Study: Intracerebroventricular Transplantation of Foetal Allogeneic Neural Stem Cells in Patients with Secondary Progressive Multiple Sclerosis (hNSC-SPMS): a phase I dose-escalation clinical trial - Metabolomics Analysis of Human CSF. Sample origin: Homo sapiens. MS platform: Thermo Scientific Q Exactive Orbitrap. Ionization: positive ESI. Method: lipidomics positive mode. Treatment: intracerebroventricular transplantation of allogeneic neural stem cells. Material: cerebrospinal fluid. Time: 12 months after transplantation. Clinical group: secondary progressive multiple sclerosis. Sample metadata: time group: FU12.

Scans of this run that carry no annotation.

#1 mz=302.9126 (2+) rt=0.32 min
186.9950 4
128.9536 51
104.9927 46
80.9485 100

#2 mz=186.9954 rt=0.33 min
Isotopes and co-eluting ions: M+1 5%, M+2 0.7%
104.9927 100

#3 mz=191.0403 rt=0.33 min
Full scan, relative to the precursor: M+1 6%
191.0401 100
173.0296 13
167.0551 1
62.9826 3

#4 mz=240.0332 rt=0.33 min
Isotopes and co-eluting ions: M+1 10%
158.0300 100
82.9457 6
80.9484 13

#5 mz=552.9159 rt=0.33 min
388.4676 9
316.0576 9
295.0235 11
268.9972 17
260.2988 8
246.9505 27
206.1149 7
191.0402 18
186.9956 44
128.9536 100
104.9927 57
96.9228 9
82.9455 32
80.9486 11
62.9827 13

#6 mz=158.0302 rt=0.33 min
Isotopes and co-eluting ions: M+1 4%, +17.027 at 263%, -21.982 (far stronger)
158.0303 100
140.1071 53
120.0353 13
55.0551 11

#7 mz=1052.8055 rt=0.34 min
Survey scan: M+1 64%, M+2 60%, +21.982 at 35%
750.6143 53
621.7954 55
521.0720 55
481.2406 72
481.1110 55
290.7056 50
244.9542 100
203.9826 54
201.9548 48
186.9972 51
128.9539 88
104.9933 48

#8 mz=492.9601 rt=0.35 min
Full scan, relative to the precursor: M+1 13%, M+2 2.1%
268.9978 21
246.9509 34
186.9954 75
164.9480 7
128.9536 75
104.9927 100
82.9455 45
80.9485 6

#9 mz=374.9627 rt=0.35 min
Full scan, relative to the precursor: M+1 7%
128.9536 100

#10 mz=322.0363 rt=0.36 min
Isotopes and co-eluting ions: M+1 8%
299.0603 4
240.0323 6
158.0300 100

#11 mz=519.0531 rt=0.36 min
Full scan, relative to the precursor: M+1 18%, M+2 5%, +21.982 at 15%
452.7196 10
336.1193 11
295.0239 22
262.1883 9
231.0322 15
191.0771 36
191.0398 100
154.8331 10
144.9285 12
128.9537 52
104.9359 11
98.9194 12
96.9225 14

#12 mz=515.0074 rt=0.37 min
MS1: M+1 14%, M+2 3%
268.9982 41
186.9953 100
128.9536 28
104.9927 83

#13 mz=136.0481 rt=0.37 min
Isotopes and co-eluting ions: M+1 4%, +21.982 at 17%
136.0481 100
91.0548 3
50.9055 2

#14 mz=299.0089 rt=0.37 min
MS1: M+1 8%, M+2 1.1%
135.0029 100
62.9826 4

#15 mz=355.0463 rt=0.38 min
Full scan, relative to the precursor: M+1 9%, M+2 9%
285.0092 9
231.0323 6
213.0221 6
191.0765 39
191.0403 100
178.8989 4
128.9536 12
96.9227 4
91.0577 14
62.9825 9

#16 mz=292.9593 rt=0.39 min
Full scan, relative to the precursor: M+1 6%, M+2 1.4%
128.9536 100

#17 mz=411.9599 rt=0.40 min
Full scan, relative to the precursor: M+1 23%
248.0058 25
210.0456 20
128.9533 25
104.9927 100
82.9454 35

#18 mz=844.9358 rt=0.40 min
382.8652 35
370.1326 39
292.9585 100
269.0005 49
224.8577 33
160.0491 36
128.9535 96
119.0956 34

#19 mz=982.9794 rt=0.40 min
198.3199 65
196.7534 69
156.5043 61
128.9532 100
73.9074 61

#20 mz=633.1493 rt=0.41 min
633.1481 63
506.0600 22
394.8112 20
244.9535 22
206.0814 19
186.9955 39
128.9534 100
109.8913 17
104.9931 24
62.0898 16
51.0153 15

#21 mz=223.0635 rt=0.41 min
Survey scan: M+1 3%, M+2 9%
223.0635 100
207.0314 13
104.9928 15
91.0578 8
82.9456 52
80.9485 53
73.0478 3
62.9827 4
55.8949 2
51.9531 2

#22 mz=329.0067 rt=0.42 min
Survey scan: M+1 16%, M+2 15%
247.0038 15
186.9957 5
128.9536 24
104.9927 100
82.9456 5
78.9564 7

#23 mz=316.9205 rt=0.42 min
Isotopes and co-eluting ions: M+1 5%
234.9175 19
231.8364 4
212.9729 5
128.9536 100

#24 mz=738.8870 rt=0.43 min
583.7940 58
283.7964 52
269.0014 67
247.0045 54
238.1223 43
186.9953 77
177.0894 42
164.1050 41
148.0381 42
128.9538 100
104.9927 90

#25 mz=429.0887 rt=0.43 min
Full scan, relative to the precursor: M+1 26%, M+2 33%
359.0248 96
166.0027 77
128.9540 100
91.0581 83
80.8978 68

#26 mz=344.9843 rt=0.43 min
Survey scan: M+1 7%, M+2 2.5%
262.9815 28
128.9537 11
104.9927 100
89.9352 4
62.9826 14
60.9431 4

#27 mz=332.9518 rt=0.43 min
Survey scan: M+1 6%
128.9536 100

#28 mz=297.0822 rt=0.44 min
283.0305 100
281.0498 36
266.9983 37
243.2565 26
91.0580 31

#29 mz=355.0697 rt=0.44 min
355.0710 17
285.0091 33
243.1156 13
191.0766 94
191.0406 100
128.9538 21
117.0021 13
91.0581 69
55.9691 11
52.9224 11
50.9056 10

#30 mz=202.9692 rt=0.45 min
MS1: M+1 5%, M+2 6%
195.8060 4
179.0762 10
161.0659 11
137.0296 33
120.9667 22
119.0192 39
62.9826 100

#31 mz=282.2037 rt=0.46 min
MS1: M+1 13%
282.2031 21
250.1776 100
242.9510 10
210.8339 11
104.9928 21
58.9550 8

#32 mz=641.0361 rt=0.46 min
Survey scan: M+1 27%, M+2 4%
526.6083 38
526.1212 32
412.4761 40
293.9109 30
268.9991 31
226.9874 100
186.9955 57
104.9926 49
62.9825 55
52.9982 29

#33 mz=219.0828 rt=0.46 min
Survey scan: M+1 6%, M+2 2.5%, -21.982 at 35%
219.0826 100
201.2577 17
177.0611 29
159.0503 42
151.9790 17
141.0097 16
139.9073 17
134.9962 31
129.1384 17
116.9861 20
88.1103 15
62.9826 15

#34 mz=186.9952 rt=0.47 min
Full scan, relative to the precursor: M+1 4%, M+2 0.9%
104.9927 100

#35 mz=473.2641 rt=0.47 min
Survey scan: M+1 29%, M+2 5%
59.0613 100

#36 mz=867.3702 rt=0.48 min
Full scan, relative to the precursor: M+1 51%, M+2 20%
503.8382 4
453.1668 100
364.0316 4
292.9596 8
128.9538 10

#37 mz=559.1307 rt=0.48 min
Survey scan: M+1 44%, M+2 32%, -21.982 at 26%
559.1293 100
536.0048 19
340.0499 18
226.9876 33
186.9956 36
144.9846 35
104.9928 33
62.9826 68

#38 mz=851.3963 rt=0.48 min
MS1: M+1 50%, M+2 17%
437.1934 100

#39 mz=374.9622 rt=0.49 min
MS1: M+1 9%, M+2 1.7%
307.1894 5
227.6991 4
183.8549 4
128.9536 100
92.1561 5

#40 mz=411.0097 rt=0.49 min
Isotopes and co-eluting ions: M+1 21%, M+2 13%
304.6936 7
247.0037 54
194.0000 6
186.9967 9
151.0984 6
128.9539 10
104.9927 100
79.9478 5

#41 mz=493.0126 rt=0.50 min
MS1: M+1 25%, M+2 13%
324.0782 8
247.0036 59
246.9505 8
232.8214 7
186.9957 23
128.9539 10
104.9927 100
102.0106 7
82.9459 11

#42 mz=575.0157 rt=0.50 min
329.0068 50
247.0028 100
186.9952 51
185.7780 24
128.9535 30
104.9928 83
66.9150 15

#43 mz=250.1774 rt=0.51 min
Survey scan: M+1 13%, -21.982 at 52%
250.1774 100
228.0076 31
227.0408 33
212.0843 26
159.8563 24
95.0481 24
51.0485 20

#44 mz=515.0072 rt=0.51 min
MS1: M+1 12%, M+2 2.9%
268.9982 38
186.9953 100
128.9537 7
104.9927 85

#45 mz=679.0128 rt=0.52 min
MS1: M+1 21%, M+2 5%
643.1860 7
367.2607 6
325.3766 6
268.9980 100
186.9952 89
128.9534 14
104.9926 44
96.0216 6

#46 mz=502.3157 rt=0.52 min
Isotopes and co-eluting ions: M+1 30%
388.4836 17
336.1960 18
197.9975 14
126.3131 14
106.6667 14
104.4999 14
92.1598 24
92.1549 18
88.1126 100
58.5879 12
57.5618 13

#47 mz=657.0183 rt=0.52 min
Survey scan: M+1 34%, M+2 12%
633.9126 32
329.0078 64
247.0039 100
206.9215 36
181.0762 26
128.9537 34
121.8734 31
104.9928 63
94.8957 25
58.9884 26

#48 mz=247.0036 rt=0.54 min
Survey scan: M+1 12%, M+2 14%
104.9927 100
82.9455 18

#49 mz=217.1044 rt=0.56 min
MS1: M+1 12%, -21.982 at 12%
217.1042 100
123.1882 11
104.6539 13
95.7535 9
92.1573 26

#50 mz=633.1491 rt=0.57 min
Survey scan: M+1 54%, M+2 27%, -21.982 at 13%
633.1531 100
415.3787 63
367.2375 74
340.7358 63
315.0535 62
83.8896 62

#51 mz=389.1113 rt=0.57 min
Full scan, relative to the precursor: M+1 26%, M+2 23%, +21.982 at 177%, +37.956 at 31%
381.6687 64
320.3928 75
240.9992 65
104.9926 100
52.9663 51

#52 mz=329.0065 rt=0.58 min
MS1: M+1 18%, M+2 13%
247.0035 17
104.9927 100

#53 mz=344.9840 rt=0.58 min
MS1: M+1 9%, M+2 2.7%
262.9815 26
231.8104 5
207.1336 5
104.9927 100

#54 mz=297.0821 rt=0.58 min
283.0298 100
266.9962 23
256.9370 23
231.2290 23
178.1507 21
156.1815 19
105.9266 21
95.0881 21

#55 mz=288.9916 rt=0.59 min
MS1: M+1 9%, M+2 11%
273.8110 18
225.2164 16
206.9898 30
196.7932 18
104.9926 91
81.0063 15
70.9137 17
64.9782 100
51.0049 13

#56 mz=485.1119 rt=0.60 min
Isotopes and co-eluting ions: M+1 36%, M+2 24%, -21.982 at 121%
485.1116 100
359.2419 18
342.3032 18
168.9276 15

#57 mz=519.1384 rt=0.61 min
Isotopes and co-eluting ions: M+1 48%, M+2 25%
479.2290 55
459.3608 52
308.1371 57
299.0624 100
263.1212 49
210.9492 55
91.0312 44
60.9633 45

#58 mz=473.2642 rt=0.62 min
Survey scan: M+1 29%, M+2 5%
59.0613 100

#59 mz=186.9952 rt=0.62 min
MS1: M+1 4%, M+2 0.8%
104.9927 100

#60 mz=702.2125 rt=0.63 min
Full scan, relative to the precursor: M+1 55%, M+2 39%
659.5502 83
611.3006 75
547.6930 84
217.0777 72
96.0455 63
91.0582 100
